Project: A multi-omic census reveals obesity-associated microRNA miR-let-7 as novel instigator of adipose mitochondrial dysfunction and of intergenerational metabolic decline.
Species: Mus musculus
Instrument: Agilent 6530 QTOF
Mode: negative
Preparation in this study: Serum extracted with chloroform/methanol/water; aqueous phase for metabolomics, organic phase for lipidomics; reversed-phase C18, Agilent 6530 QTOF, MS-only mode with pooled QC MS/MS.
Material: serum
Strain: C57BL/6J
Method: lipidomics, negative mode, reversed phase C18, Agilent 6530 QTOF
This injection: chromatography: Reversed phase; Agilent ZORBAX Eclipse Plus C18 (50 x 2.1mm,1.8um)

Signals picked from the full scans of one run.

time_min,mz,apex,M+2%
13.40,1080.979,1.1e3,-
13.41,311.167,1.9e3,-
13.41,633.235,1.8e3,-
13.41,198.038,1.2e3,-
13.41,212.101,1.2e3,-
13.41,202.070,1.2e3,-
13.41,337.231,1.2e3,-
13.41,676.989,1.1e3,-
13.42,271.085,1.8e3,-
13.42,422.132,1.7e3,-
13.42,155.029,1.6e3,-
13.42,423.118,1.4e3,-
13.42,270.089,1.3e3,-
13.43,352.213,1.7e3,-
13.43,353.207,1.4e3,-
13.43,581.392,1.2e3,-
13.43,941.012,1.2e3,-
13.44,101.018,1.8e3,-
13.44,203.030,1.8e3,-
13.44,465.018,1.2e3,-
13.45,241.096,1.5e3,-
13.45,99.006,1.3e3,-
13.45,202.031,1.3e3,-
13.46,195.076,1.1e3,-
13.46,745.021,1.4e3,-
13.46,142.116,1.4e3,-
13.46,422.993,1.3e3,-
13.46,370.010,1.3e3,-
13.47,225.024,2.0e3,-
13.47,527.992,1.3e3,-
13.48,800.022,1.1e3,-
13.48,875.014,1.1e3,-
13.49,307.026,2.9e3,-
13.49,528.986,2.6e3,-
13.49,217.121,1.6e3,-
13.49,978.997,1.1e3,-
13.49,1176.981,1.1e3,-
13.50,383.011,1.3e3,-
13.50,489.299,1.2e3,-
13.50,523.334,1.1e3,-
13.51,271.086,1.7e3,-
13.51,531.015,1.6e3,-
13.51,169.061,1.4e3,-
13.51,212.097,1.3e3,-
13.51,179.061,1.4e3,-
13.51,289.017,1.4e3,-
13.51,146.970,1.2e3,-
13.52,769.002,1.5e3,-
13.53,799.044,1.5e3,-
13.54,486.988,1.3e3,-
13.54,203.102,1.3e3,-
13.54,195.086,1.2e3,-
13.54,773.996,1.1e3,-
13.55,529.008,2.4e3,-
13.55,410.313,1.4e3,-
13.55,309.173,1.4e3,-
13.55,610.001,1.2e3,-
13.55,200.973,1.2e3,-
13.55,221.003,1.1e3,-
13.56,857.003,1.3e3,-
13.56,1021.000,1.1e3,-
13.56,446.203,1.3e3,-
13.56,227.203,1.1e3,-
13.57,367.031,1.3e3,-
13.57,827.022,1.2e3,-
13.57,1029.022,1.1e3,-
13.58,159.076,2.9e3,-
13.59,139.007,1.5e3,-
13.59,650.993,1.4e3,-
13.59,486.992,1.3e3,-
13.60,520.968,2.2e3,-
13.60,174.001,1.2e3,-
13.60,192.958,1.1e3,-
13.60,174.002,1.3e3,-
13.61,301.008,1.6e3,-
13.61,142.115,1.5e3,-
13.61,325.179,1.2e3,-
13.61,979.000,1.1e3,-
13.62,449.015,1.3e3,-
13.63,270.090,1.4e3,-
13.64,611.000,2.7e3,-
13.64,240.978,2.6e3,-
13.64,958.990,1.1e3,-
13.65,356.966,1.6e3,-
13.65,179.058,1.3e3,-
13.65,309.171,1.2e3,-
13.65,423.120,1.4e3,-
13.65,800.016,1.2e3,-
13.65,584.949,1.2e3,-
13.65,202.030,1.2e3,-
13.65,374.993,1.1e3,-
13.66,101.017,1.9e3,-
13.66,286.184,1.4e3,-
13.67,100.997,2.3e3,-
13.67,271.083,1.7e3,-
13.67,220.999,1.1e3,-
13.67,547.021,1.1e3,-
13.68,875.008,1.2e3,-
13.69,375.177,1.7e3,-
13.69,253.035,1.7e3,-
13.69,241.097,1.4e3,-
13.69,384.174,1.3e3,-
13.70,793.015,1.4e3,-
13.70,650.998,1.3e3,-
13.70,337.232,1.2e3,-
13.70,800.025,1.1e3,-
13.71,611.003,2.4e3,-
13.72,233.030,1.3e3,-
13.72,1079.010,1.3e3,-
13.72,1094.988,1.2e3,-
13.73,389.289,1.8e3,-
13.73,449.021,1.6e3,-
13.73,282.251,1.5e3,-
13.73,289.018,1.4e3,-
13.73,150.998,1.3e3,-
13.73,527.996,1.2e3,-
13.73,882.024,1.1e3,-
13.74,101.001,2.5e3,-
13.74,523.000,2.1e3,-
13.74,301.006,1.5e3,-
13.74,568.996,1.3e3,-
13.74,463.180,1.3e3,-
13.74,676.989,1.2e3,-
13.74,195.083,1.1e3,-
13.75,520.961,2.0e3,-
13.75,422.130,1.4e3,-
13.75,363.252,1.1e3,-
13.75,233.152,1.1e3,-
13.75,440.997,2.4e3,-
13.75,311.162,1.4e3,-
13.75,221.004,1.1e3,-
13.76,695.011,1.9e3,-
13.76,219.004,1.2e3,-
13.77,650.991,1.4e3,-
13.77,627.215,1.1e3,-
13.78,289.025,1.6e3,-
13.78,353.210,1.2e3,-
13.79,531.011,1.4e3,-
13.79,150.999,1.4e3,-
13.79,423.120,1.3e3,-
13.79,857.011,1.3e3,-
13.80,309.173,1.2e3,-
13.80,401.129,1.1e3,-
13.81,777.017,1.8e3,-
13.81,341.110,1.5e3,-
13.82,531.020,1.3e3,-
13.82,457.000,1.3e3,-
13.82,359.182,1.2e3,-
13.83,1031.010,1.2e3,-
13.83,631.017,1.1e3,-
13.84,529.007,2.5e3,-
13.84,169.059,1.2e3,-
13.84,958.974,1.1e3,-
13.85,449.021,1.5e3,-
13.85,212.100,1.3e3,-
13.85,303.001,1.2e3,-
13.85,276.990,2.7e3,-
13.85,520.907,1.3e3,-
13.85,286.185,1.2e3,-
13.85,294.177,1.1e3,-
13.86,319.229,1.8e3,-
13.86,363.986,1.2e3,-
13.87,179.059,1.6e3,-
13.88,456.994,1.5e3,-
13.88,875.009,1.2e3,-
13.88,292.199,1.1e3,-
13.89,613.015,1.9e3,-
13.89,227.200,1.5e3,-
13.89,382.132,1.5e3,-
13.89,939.003,1.3e3,-
13.89,198.975,2.7e3,-
13.89,327.111,1.5e3,-
13.89,373.201,1.4e3,-
13.89,238.995,1.1e3,-
13.90,170.007,1.5e3,-
13.91,702.039,1.1e3,-
13.92,568.992,1.5e3,-
13.93,100.998,2.6e3,-
13.93,319.228,1.8e3,-
13.93,155.030,1.8e3,-
13.93,422.131,1.7e3,-
13.93,568.999,1.2e3,-
13.94,963.030,1.4e3,-
13.94,365.025,2.4e3,-
13.95,650.996,1.6e3,-
13.95,142.116,1.5e3,-
13.95,1012.989,1.4e3,-
13.95,520.909,1.3e3,-
13.95,547.020,1.3e3,-
13.95,270.090,1.2e3,-
13.95,857.017,1.1e3,-
13.95,467.009,1.1e3,-
13.97,241.090,1.3e3,-
13.97,356.964,1.2e3,-
13.97,181.070,1.1e3,-
13.98,1183.010,1.2e3,-
13.98,169.060,1.2e3,-
13.99,1201.026,1.4e3,-
13.99,220.999,1.2e3,-
13.99,363.138,1.1e3,-
13.99,423.119,1.7e3,-
13.99,327.113,1.3e3,-
13.99,512.351,1.3e3,-
13.99,233.031,1.2e3,-
14.00,1003.030,1.3e3,-
14.00,939.001,1.3e3,-
14.00,382.137,1.2e3,-
14.00,303.000,1.2e3,-
14.01,775.009,1.9e3,-
14.01,253.034,1.7e3,-
14.01,732.994,1.6e3,-
14.01,527.991,1.3e3,-
14.02,352.212,1.7e3,-
14.02,560.992,1.4e3,-
14.02,241.093,1.4e3,-
14.02,401.128,1.1e3,-
14.03,383.007,1.2e3,-
14.03,650.008,1.1e3,-
14.04,896.993,1.2e3,-
14.04,827.025,1.2e3,-
14.04,1023.011,1.1e3,-
14.04,486.989,1.4e3,-
14.04,520.905,1.2e3,-
14.04,367.031,1.2e3,-
14.05,448.029,1.2e3,-
14.05,939.015,1.1e3,-
14.06,270.090,1.2e3,-
14.06,181.067,1.1e3,-
14.07,179.058,1.5e3,-
14.09,538.026,1.4e3,-
14.09,1201.038,1.4e3,-
14.09,363.985,1.1e3,-
14.10,531.013,1.4e3,-
14.10,478.991,1.1e3,-
14.11,155.030,1.8e3,-
14.11,299.145,1.2e3,-
14.12,881.035,1.3e3,-
14.13,253.031,2.2e3,-
14.13,691.998,1.5e3,-
14.13,465.016,1.4e3,-
14.13,309.173,1.3e3,-
14.13,963.038,1.2e3,-
14.13,821.013,1.2e3,-
14.13,363.246,1.1e3,-
14.14,1059.015,1.1e3,-
14.14,404.997,1.1e3,-
14.14,217.124,1.4e3,-
14.14,139.010,1.3e3,-
14.14,446.199,1.2e3,-
14.14,169.062,1.1e3,-
14.15,212.099,1.2e3,-
14.15,732.024,1.1e3,-
14.16,449.019,1.5e3,-
14.16,179.061,1.1e3,-
14.17,220.998,1.3e3,-
14.17,547.021,1.3e3,-
14.17,531.020,1.2e3,-
14.18,777.016,1.4e3,-
14.18,793.017,1.3e3,-
14.18,311.168,1.3e3,-
14.18,467.009,1.2e3,-
14.19,620.027,1.5e3,-
14.19,404.989,1.1e3,-
14.19,673.022,1.1e3,-
14.19,650.017,1.1e3,-
14.20,1113.014,1.1e3,-
14.20,1045.016,1.1e3,-
14.21,1648.991,1.1e3,-
14.21,814.991,1.1e3,-
14.22,174.002,1.2e3,-
14.22,195.084,1.2e3,-
14.23,642.995,1.6e3,-
14.23,676.989,1.1e3,-
14.24,289.018,1.4e3,-
14.24,270.088,1.2e3,-
14.25,529.006,2.7e3,-
14.25,101.001,2.4e3,-
14.25,1080.992,1.4e3,-
14.25,238.998,1.3e3,-
14.25,198.044,1.2e3,-
14.26,520.961,1.9e3,-
14.26,806.996,1.7e3,-
14.26,711.021,1.5e3,-
14.26,363.134,1.2e3,-
14.26,483.131,1.2e3,-
14.26,706.982,1.1e3,-
14.27,745.036,1.9e3,-
14.27,384.174,1.2e3,-
14.27,909.020,1.1e3,-
14.28,478.988,1.2e3,-
14.28,584.954,1.2e3,-
14.28,594.979,1.1e3,-
14.29,113.071,2.9e3,-
14.29,155.027,1.6e3,-
14.29,422.129,1.6e3,-
14.29,531.022,1.5e3,-
14.29,827.029,1.3e3,-
14.29,1094.991,1.3e3,-
14.31,155.030,1.7e3,-
14.31,456.999,1.7e3,-
14.32,456.023,1.1e3,-
14.32,856.009,1.1e3,-
14.33,220.998,1.3e3,-
14.33,733.002,1.3e3,-
14.33,1029.021,1.2e3,-
14.33,692.005,1.3e3,-
14.33,292.200,1.1e3,-
14.34,609.996,1.4e3,-
14.34,367.032,1.1e3,-
14.35,529.008,2.6e3,-
14.35,239.003,1.2e3,-
14.35,198.038,1.1e3,-
14.36,775.009,1.9e3,-
14.36,389.286,1.6e3,-
14.36,150.998,1.4e3,-
14.36,289.017,1.2e3,-
14.37,1095.001,1.4e3,-
14.38,356.969,1.2e3,-
14.38,448.031,1.1e3,-
14.38,404.989,1.1e3,-
14.39,547.019,1.3e3,-
14.40,253.031,2.1e3,-
14.40,889.001,1.2e3,-
14.40,581.393,1.2e3,-
14.41,382.134,1.3e3,-
14.42,309.172,1.2e3,-
14.43,101.018,1.8e3,-
